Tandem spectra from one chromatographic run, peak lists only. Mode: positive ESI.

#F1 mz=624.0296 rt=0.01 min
HIGH [over 25%]	622.0282
MID [5 to 25%]	477.9883 / 540.0045
LOW [up to 5%]	475.9916 / 558.0151

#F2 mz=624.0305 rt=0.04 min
HIGH [over 25%]	622.0280
MID [5 to 25%]	540.0054
LOW [up to 5%]	393.9701 / 477.9899 / 558.0141

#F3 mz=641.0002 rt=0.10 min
HIGH [over 25%]	602.0115 / 603.0324
MID [5 to 25%]	103.0020 / 152.0531 / 190.9199 / 192.9768 / 248.9775 / 256.8806 / 287.9321 / 291.9716 / 294.2136 / 350.9837 / 390.9456 / 393.9793 / 401.7582 / 404.8277 / 416.9663 / 419.9383 / 423.8217 / 441.5098 / 446.8661 / 456.9351 / 474.8864 / 505.9724 / 508.1997 / 509.8970 / 517.9821 / 540.0291 / 552.9830 / 583.0237 / 599.9447 / 617.9629 / 622.0202 / 624.0388 / 640.9957

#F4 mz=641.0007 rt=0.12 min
HIGH [over 25%]	540.0166 / 602.0201
MID [5 to 25%]	163.0075 / 229.9876 / 262.2223 / 265.9416 / 267.9544 / 270.9960 / 310.9398 / 311.9548 / 314.9887 / 326.9614 / 361.8608 / 371.8247 / 387.2384 / 410.9694 / 415.4234 / 455.9698 / 464.9680 / 476.9574 / 481.4989 / 495.9188 / 497.9996 / 504.1296 / 506.7471 / 517.7828 / 521.0349 / 531.9718 / 535.8577 / 535.9452 / 547.2136 / 563.0295 / 570.7294 / 600.1348 / 603.0266 / 622.0123

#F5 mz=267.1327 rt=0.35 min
HIGH [over 25%]	136.0612
MID [5 to 25%]	137.0494 / 179.0425 / 179.1208 / 197.0564 / 267.1317
LOW [up to 5%]	98.0399 / 110.0734 / 123.0851 / 126.9690 / 129.0691 / 137.0226 / 142.0528 / 150.0820 / 152.0614 / 154.9317 / 159.0848 / 160.0772 / 163.0804 / 169.9952 / 174.0065 / 174.0868 / 175.1208 / 176.0937 / 183.0690 / 190.0494 / 193.1030 / 198.0637 / 202.0719 / 206.0881 / 217.0633 / 224.0997 / 225.1194 / 230.0997 / 250.1172 / 265.1224

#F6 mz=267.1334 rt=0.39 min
HIGH [over 25%]	136.0611 / 137.0452
MID [5 to 25%]	96.0438 / 119.0358 / 130.0844 / 150.0551 / 152.0561 / 180.1010 / 197.0546 / 267.1317
LOW [up to 5%]	109.0523 / 110.0321 / 135.0297 / 136.0357 / 138.0453 / 153.0545 / 154.0848 / 179.0430 / 202.0902 / 220.1545 / 265.0817

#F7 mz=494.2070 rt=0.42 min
HIGH [over 25%]	152.0675 / 199.1070 / 200.1116 / 231.0798 / 353.1712 / 422.1895 / 494.2076
MID [5 to 25%]	126.0522 / 136.0628 / 142.0488 / 159.0585 / 203.0403 / 204.1374 / 224.0914 / 225.0847 / 238.0781 / 242.1040 / 253.0759 / 265.0667 / 269.0491 / 274.1164 / 279.0725 / 302.1548 / 306.0981 / 310.1544 / 317.0775 / 331.1786 / 339.1234 / 352.1646 / 355.1660 / 356.0811 / 361.0753 / 366.1289 / 404.1754 / 479.1529 / 491.2039

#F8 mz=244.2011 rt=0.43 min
HIGH [over 25%]	112.0470 / 114.0635 / 131.0559 / 136.0606 / 140.0466 / 156.9775 / 166.0861
MID [5 to 25%]	94.0358 / 97.0238 / 97.9902 / 99.0375 / 110.9762 / 114.0924 / 116.0668 / 119.0326 / 120.0419 / 120.0784 / 127.0531 / 129.9455 / 134.0585 / 134.0672 / 137.0587 / 138.0494 / 146.0725 / 150.0305 / 151.0928 / 152.0667 / 153.0775 / 154.0797 / 174.0408 / 179.1158 / 181.0653 / 198.1089 / 207.0424 / 225.1212 / 242.0580

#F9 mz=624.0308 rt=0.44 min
HIGH [over 25%]	622.0281
MID [5 to 25%]	540.0051
LOW [up to 5%]	477.9883 / 558.0152 / 624.0308

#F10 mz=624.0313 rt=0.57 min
HIGH [over 25%]	622.0280
MID [5 to 25%]	540.0042
LOW [up to 5%]	475.9927 / 477.9888 / 558.0151

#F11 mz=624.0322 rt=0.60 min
HIGH [over 25%]	622.0286
MID [5 to 25%]	540.0036
LOW [up to 5%]	475.9903 / 477.9885 / 558.0156

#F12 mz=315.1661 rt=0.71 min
HIGH [over 25%]	114.0663 / 130.0629 / 166.0613 / 169.0977 / 195.1093
MID [5 to 25%]	59.9100 / 125.0643 / 129.1015 / 132.0182 / 141.0629 / 147.1170 / 152.1083 / 157.0510 / 160.0531 / 166.0326 / 167.1207 / 170.0754 / 180.0786 / 182.0631 / 188.0746 / 194.1260 / 198.0892 / 203.0831 / 209.1267 / 211.0909 / 211.0987 / 231.0116 / 231.0605 / 233.1374 / 249.0813 / 264.0110 / 268.0882 / 268.1696 / 272.1277 / 279.0975 / 297.1624

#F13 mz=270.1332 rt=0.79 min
HIGH [over 25%]	98.0601 / 125.0483 / 137.0417 / 140.0695 / 148.1116 / 183.1479 / 211.1441 / 224.1253 / 270.1299
MID [5 to 25%]	112.0371 / 113.1089 / 116.0552 / 117.8814 / 120.0770 / 126.0725 / 136.0652 / 137.0715 / 138.1234 / 142.0842 / 144.0194 / 145.0613 / 159.9374 / 165.0602 / 166.1165 / 172.0380 / 179.1131 / 180.1039 / 184.1517 / 192.1092 / 198.0863 / 200.0886 / 223.1361 / 225.1226 / 239.0884 / 246.1375 / 254.1100

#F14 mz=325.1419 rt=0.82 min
HIGH [over 25%]	166.0598 / 180.0775
MID [5 to 25%]	64.8882 / 96.0461 / 100.0462 / 103.0445 / 110.0727 / 114.0898 / 120.0545 / 121.0360 / 127.0455 / 130.0865 / 137.0830 / 140.0301 / 147.0374 / 151.0340 / 154.0472 / 166.0351 / 177.1087 / 183.0741 / 184.0070 / 187.1793 / 202.9873 / 208.0956 / 213.1017 / 217.1053 / 220.1147 / 224.0117 / 232.0871 / 253.1907 / 283.0897 / 285.0050 / 285.1293 / 309.1542 / 323.1853 / 325.1371

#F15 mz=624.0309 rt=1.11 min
HIGH [over 25%]	622.0280
MID [5 to 25%]	540.0047
LOW [up to 5%]	393.9704 / 477.9880 / 558.0131

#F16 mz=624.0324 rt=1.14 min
HIGH [over 25%]	622.0281
MID [5 to 25%]	477.9872 / 540.0038
LOW [up to 5%]	393.9698 / 455.9841 / 558.0156

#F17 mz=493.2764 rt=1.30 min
HIGH [over 25%]	493.2753
MID [5 to 25%]	110.0907 / 112.1093 / 120.0784 / 129.1355 / 139.0403 / 149.0642 / 155.1156 / 180.0782 / 181.0494 / 187.1058 / 190.0876 / 205.0797 / 211.0133 / 229.2018 / 237.1119 / 239.1530 / 248.0500 / 256.0393 / 265.0864 / 291.9445 / 300.9875 / 315.0934 / 316.8212 / 328.9655 / 347.1554 / 348.6574 / 370.1418 / 419.2017 / 446.4541 / 456.7056 / 460.1870 / 464.2450 / 475.0630 / 475.1643 / 476.2514

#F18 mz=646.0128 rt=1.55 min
HIGH [over 25%]	644.0030
MID [5 to 25%]	186.0771 / 203.2200 / 241.1176 / 243.0933 / 256.0472 / 257.1520 / 258.0272 / 263.1160 / 283.0798 / 304.0476 / 382.0915 / 401.9699 / 404.9801 / 414.3981 / 415.1196 / 419.2537 / 424.4901 / 436.1570 / 457.1269 / 460.4903 / 472.0633 / 474.9432 / 495.4318 / 501.6708 / 506.2682 / 509.8516 / 516.5250 / 536.6600 / 542.4617 / 556.7056 / 558.6279 / 561.0863 / 580.1725 / 585.0505 / 596.2072

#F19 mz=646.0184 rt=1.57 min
HIGH [over 25%]	644.0075
MID [5 to 25%]	181.0833 / 183.1119 / 200.1421 / 204.0436 / 208.0803 / 225.0943 / 253.1199 / 286.1553 / 298.1423 / 307.1544 / 334.6754 / 341.1508 / 356.0430 / 365.7520 / 377.0316 / 388.0550 / 399.1577 / 415.2372 / 465.2215 / 468.8688 / 472.4698 / 483.7185 / 493.5818 / 506.6085 / 510.0277 / 512.2324 / 523.3911 / 524.2839 / 535.2317 / 537.2410 / 546.0833 / 566.6672 / 567.6246 / 610.4272 / 621.2383

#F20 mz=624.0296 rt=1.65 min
HIGH [over 25%]	622.0284
MID [5 to 25%]	477.9879 / 540.0049
LOW [up to 5%]	475.9912 / 558.0118

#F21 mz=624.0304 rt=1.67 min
HIGH [over 25%]	622.0282
MID [5 to 25%]	540.0054
LOW [up to 5%]	477.9891 / 558.0135

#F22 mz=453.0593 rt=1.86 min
HIGH [over 25%]	246.0071 / 264.0167 / 282.0240
MID [5 to 25%]	162.0552 / 188.0624 / 192.0322 / 202.0164 / 204.1183 / 205.0849 / 208.0249 / 209.0085 / 213.9955 / 220.0253 / 226.1225 / 236.0234 / 237.1250 / 247.0069 / 247.9328 / 255.0045 / 256.0966 / 265.0187 / 275.0804 / 279.0125 / 283.0266 / 284.9981 / 315.1830 / 322.9469 / 331.9465 / 338.0534 / 342.1107 / 347.9961 / 350.0336 / 393.9705 / 411.2174 / 414.0373 / 453.0569

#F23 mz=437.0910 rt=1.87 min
HIGH [over 25%]	230.0414 / 231.0447
MID [5 to 25%]	113.9601 / 118.0413 / 132.0501 / 134.0312 / 140.0536 / 162.0553 / 182.1005 / 192.9960 / 193.0902 / 220.0302 / 242.0634 / 251.1190 / 254.0242 / 255.0486 / 255.1038 / 258.9710 / 264.0128 / 266.1851 / 269.1514 / 270.0565 / 278.0293 / 291.1270 / 295.2043 / 299.9903 / 307.1437 / 311.9583 / 330.0672 / 331.0044 / 332.1931 / 334.1313 / 339.9386 / 409.1075 / 409.2082 / 437.0965

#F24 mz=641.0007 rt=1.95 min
HIGH [over 25%]	110.0698 / 214.1207 / 233.1555 / 239.1098 / 247.9956 / 251.1302 / 259.9937 / 289.9450 / 323.0364 / 335.1306 / 355.0184 / 355.1159 / 360.1102 / 364.6603 / 369.1778 / 377.9478 / 383.9432 / 385.2294 / 394.1949 / 411.9222 / 413.9686 / 422.2090 / 429.1525 / 434.1474 / 436.1235 / 449.0144 / 463.4888 / 479.2160 / 490.2799 / 504.6795 / 530.0413 / 533.1796 / 582.0074 / 602.0236 / 603.0264 / 638.1729

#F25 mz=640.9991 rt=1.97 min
HIGH [over 25%]	181.0573 / 190.0491 / 195.0476 / 217.0106 / 222.1123 / 236.1493 / 262.7383 / 283.0394 / 305.3641 / 326.6521 / 331.0226 / 375.4371 / 405.2002 / 407.2259 / 412.9731 / 424.1168 / 432.0598 / 440.9371 / 466.4343 / 475.1251 / 506.5770 / 515.3132 / 517.9944 / 531.6553 / 531.9214 / 532.9915 / 537.8545 / 537.9976 / 540.0214 / 563.7527 / 602.0237 / 618.1762 / 631.2986 / 635.3253 / 637.9767 / 638.2583

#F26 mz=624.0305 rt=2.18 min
HIGH [over 25%]	622.0283
MID [5 to 25%]	477.9880 / 540.0057
LOW [up to 5%]	475.9926 / 558.0137

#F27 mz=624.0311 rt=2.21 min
HIGH [over 25%]	622.0284
MID [5 to 25%]	477.9885 / 540.0051
LOW [up to 5%]	455.9843 / 558.0159

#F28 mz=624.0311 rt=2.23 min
HIGH [over 25%]	622.0280
MID [5 to 25%]	477.9879 / 540.0048
LOW [up to 5%]	393.9679 / 455.9853 / 475.9922 / 558.0135

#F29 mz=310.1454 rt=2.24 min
HIGH [over 25%]	100.0200 / 146.0259 / 310.1458
MID [5 to 25%]	77.0201 / 102.9132 / 104.9999 / 112.9892 / 117.0682 / 132.0776 / 137.1063 / 142.0723 / 147.0324 / 148.0267 / 149.0264 / 152.9996 / 154.0083 / 162.0966 / 167.1397 / 174.8978 / 176.0732 / 177.0733 / 182.0389 / 183.0553 / 188.1454 / 189.0995 / 190.0931 / 197.9603 / 198.0359 / 204.0322 / 218.8676 / 242.0084 / 252.8995 / 254.0497 / 266.1787 / 293.1819 / 306.9835

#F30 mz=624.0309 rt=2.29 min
HIGH [over 25%]	622.0287
MID [5 to 25%]	477.9878 / 540.0045
LOW [up to 5%]	558.0137

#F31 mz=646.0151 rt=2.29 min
HIGH [over 25%]	644.0083
MID [5 to 25%]	140.0672 / 144.0624 / 159.0479 / 183.1227 / 204.0919 / 214.9633 / 216.0794 / 229.1193 / 270.1254 / 282.1597 / 291.0442 / 299.1180 / 365.9271 / 374.0349 / 404.0875 / 410.0987 / 419.1396 / 431.1170 / 438.1793 / 446.9337 / 456.8418 / 468.9163 / 488.2375 / 493.1133 / 494.6702 / 499.7870 / 524.0652 / 526.7202 / 543.1619 / 555.2198 / 556.2690 / 572.1334 / 579.2053 / 599.2434 / 637.7308

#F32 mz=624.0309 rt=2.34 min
HIGH [over 25%]	622.0280
MID [5 to 25%]	477.9881 / 540.0042 / 558.0145
LOW [up to 5%]	393.9691 / 475.9902 / 624.0319

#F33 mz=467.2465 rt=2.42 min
HIGH [over 25%]	362.2037 / 467.2479
MID [5 to 25%]	100.0861 / 114.0686 / 129.0961 / 136.0659 / 138.0471 / 171.1472 / 172.0668 / 179.1212 / 188.0899 / 190.0658 / 191.1159 / 196.0385 / 213.0650 / 219.9968 / 221.1170 / 226.1168 / 235.1535 / 251.1398 / 283.1367 / 290.9797 / 301.1621 / 310.1353 / 317.1417 / 334.0921 / 360.1822 / 364.1552 / 366.9025 / 377.2404 / 402.1965 / 423.2279 / 423.2682 / 425.2388 / 439.1631 / 464.7839

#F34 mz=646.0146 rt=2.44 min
HIGH [over 25%]	644.0071
MID [5 to 25%]	97.0746 / 129.0599 / 130.0877 / 187.1195 / 187.1440 / 211.1000 / 288.0168 / 294.2070 / 301.1085 / 314.1172 / 319.0357 / 368.0928 / 371.2382 / 383.0687 / 386.1912 / 400.2043 / 412.4033 / 426.1216 / 441.0275 / 451.6543 / 462.5042 / 465.0414 / 474.4750 / 475.5767 / 476.2342 / 510.5718 / 516.1543 / 554.8290 / 557.2741 / 562.6901 / 568.1465 / 568.2319 / 603.2382 / 638.2487 / 646.0191

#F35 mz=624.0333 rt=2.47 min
HIGH [over 25%]	622.0281
MID [5 to 25%]	540.0063
LOW [up to 5%]	455.9882 / 475.9921 / 477.9879 / 558.0145

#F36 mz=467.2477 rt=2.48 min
HIGH [over 25%]	296.1637 / 362.2072 / 423.2511 / 424.2578 / 467.2479
MID [5 to 25%]	136.0782 / 186.0728 / 191.1272 / 192.0823 / 196.0692 / 222.0768 / 243.0188 / 244.1578 / 252.1753 / 280.1042 / 282.1162 / 284.1624 / 292.0388 / 306.1020 / 318.2109 / 333.1190 / 336.1991 / 347.9407 / 362.1603 / 363.2096 / 377.0201 / 378.1490 / 380.1334 / 380.2186 / 382.1849 / 419.2007 / 419.5105 / 425.2281 / 432.1139 / 451.2481 / 453.1951

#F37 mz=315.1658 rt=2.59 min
HIGH [over 25%]	114.0652
MID [5 to 25%]	111.0513 / 116.0754 / 121.0727 / 121.9943 / 126.8514 / 136.9735 / 144.0529 / 146.0928 / 151.9944 / 152.0729 / 153.0013 / 163.0686 / 164.1093 / 168.0982 / 171.0957 / 173.0891 / 175.9047 / 178.0493 / 193.1342 / 198.0754 / 199.0764 / 203.0044 / 208.0968 / 222.1124 / 223.1042 / 226.1317 / 227.0604 / 228.0962 / 229.1013 / 246.0563 / 251.1397 / 265.1407 / 270.0894 / 298.1767 / 309.0933

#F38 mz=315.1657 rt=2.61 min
HIGH [over 25%]	114.0653 / 166.0599
MID [5 to 25%]	101.0101 / 109.0657 / 110.0719 / 115.0698 / 130.0421 / 132.0631 / 139.0708 / 140.9194 / 150.0889 / 155.0695 / 157.1258 / 164.0969 / 170.0598 / 174.0881 / 178.0705 / 178.0918 / 198.0975 / 202.0792 / 203.0157 / 205.0483 / 208.0965 / 211.0148 / 212.1045 / 217.1250 / 219.0262 / 227.1024 / 249.0813 / 250.7866 / 255.1115 / 264.1500 / 268.0686 / 271.1141 / 272.1769 / 285.0774

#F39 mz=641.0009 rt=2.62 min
HIGH [over 25%]	126.0414 / 132.1005 / 136.0736 / 170.2026 / 213.1318 / 219.9347 / 221.0816 / 226.1406 / 233.0401 / 264.1791 / 270.1188 / 278.0693 / 339.1393 / 364.1247 / 372.1858 / 374.6856 / 392.2928 / 405.1483 / 443.6579 / 444.1269 / 449.1579 / 509.6637 / 514.0763 / 517.9992 / 556.6680 / 562.0244 / 564.6934 / 565.8151 / 567.2548 / 577.2621 / 602.0251 / 607.6571 / 612.3365 / 617.2416 / 623.6812 / 637.9569

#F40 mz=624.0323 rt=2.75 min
HIGH [over 25%]	622.0281
MID [5 to 25%]	540.0059
LOW [up to 5%]	477.9884 / 558.0140 / 624.0299

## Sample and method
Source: Mus musculus
Mass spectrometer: maXis
Preparation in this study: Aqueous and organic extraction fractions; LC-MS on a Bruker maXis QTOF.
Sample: material: stool; extract: aqueous
Data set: Mouse dataset
Accession: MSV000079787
